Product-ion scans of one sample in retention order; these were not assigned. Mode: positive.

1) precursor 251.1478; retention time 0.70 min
94.0455/6
105.0561/5
110.0635/5
120.0810/5
159.0918/7
166.1221/8
167.1142/19
179.1342/6
185.0950/5
190.1325/6
193.0971/4
195.1122/100
198.9278/7
204.0816/6
223.1469/5
234.1266/12
234.9528/11
251.1505/4

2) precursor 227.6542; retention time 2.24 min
176.0696/14
211.1435/100
212.1458/19

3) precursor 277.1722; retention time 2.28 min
70.0636/69
84.0455/13
86.0945/25
98.0582/11
130.0489/11
137.0742/8
147.0775/25
151.1270/7
153.1392/7
165.1369/9
169.1336/51
183.1485/100
194.1359/8
198.1298/10
211.1431/34
227.1033/17
244.1311/18
264.2027/15

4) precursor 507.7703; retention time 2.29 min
70.0635/18
110.0750/12
181.0937/17
183.1496/14
201.1299/13
208.1116/19
211.1447/11
217.1148/100
233.0939/32
246.1146/14
247.1311/14
261.0921/23
266.1243/34
300.1429/18
314.1691/36
318.1566/11
345.1729/18
474.2158/17

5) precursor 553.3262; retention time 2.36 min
147.0766/6
183.1478/10
184.1057/12
197.1326/6
211.1446/32
212.1040/11
213.0881/11
227.0941/5
229.1544/41
230.1112/100
231.1195/6
239.1377/4
244.1284/58
245.1226/14
309.1412/11
310.2035/10
325.1857/9
440.2495/5

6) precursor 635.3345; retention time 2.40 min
195.1200/8
197.1306/8
211.1380/10
217.1192/36
218.1337/5
229.1543/6
245.1152/5
285.1167/6
296.1651/11
314.1692/100
315.1804/17
336.2026/5
341.1755/12
348.0869/5
360.1893/12
391.2336/13
419.2261/10
427.2632/6

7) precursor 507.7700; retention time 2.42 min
120.0794/31
155.0889/25
181.0950/40
208.1082/25
217.1173/100
226.1174/28
227.1162/37
266.1231/37
310.1544/27
314.1774/36
328.1732/41
345.1656/32
346.1451/50
347.1559/24
363.1722/48
392.1557/25
473.2200/34
474.2111/48

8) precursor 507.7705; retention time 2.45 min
70.0637/51
110.0704/41
181.0979/31
191.0806/24
208.1053/27
217.1182/100
218.1189/35
237.1129/29
246.1172/23
266.1241/39
314.1732/77
328.1659/39
345.1584/25
346.1594/23
363.1823/48
392.1566/23
446.2164/24
474.2105/42

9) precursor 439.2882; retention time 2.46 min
70.0641/9
86.0930/24
116.0658/18
126.0558/13
141.1002/9
183.1476/94
184.1539/12
197.1664/11
211.1446/37
212.1338/10
213.1183/13
224.0717/9
229.1525/100
230.1610/8
317.1382/8
326.2101/74
327.2158/16
337.6536/8

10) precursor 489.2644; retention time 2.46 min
70.0631/12
116.0731/14
136.0751/49
169.1345/14
183.1447/39
184.1512/24
201.1292/14
211.1436/69
217.1339/31
233.1266/100
234.1347/24
244.1248/21
245.1258/27
261.1196/74
262.1220/11
263.1330/20
279.1405/29
376.1740/23

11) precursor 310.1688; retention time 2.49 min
70.0644/40
104.0532/16
106.0475/5
120.0794/28
129.1043/13
130.0851/33
147.1110/62
148.1241/7
166.0730/5
181.0934/5
209.1319/9
217.1331/62
218.1374/11
226.1531/24
228.1062/5
244.1652/100
245.1376/5
300.1709/17

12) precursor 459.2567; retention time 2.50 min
70.0638/22
112.0886/12
126.0558/20
169.1319/21
197.1289/56
215.1365/12
229.1484/14
235.1396/10
263.1398/100
264.1448/30
265.1437/21
307.3171/10
342.1662/9
348.1857/12
360.1899/89
361.1944/13
400.7571/9
425.1975/9

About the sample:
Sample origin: Pseudomonas aeruginosa
Mass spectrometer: microTOF LC
Extract: ethyl acetate/methanol
Genotype: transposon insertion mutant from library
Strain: PA14
Project: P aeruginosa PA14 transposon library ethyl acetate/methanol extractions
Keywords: proteomics
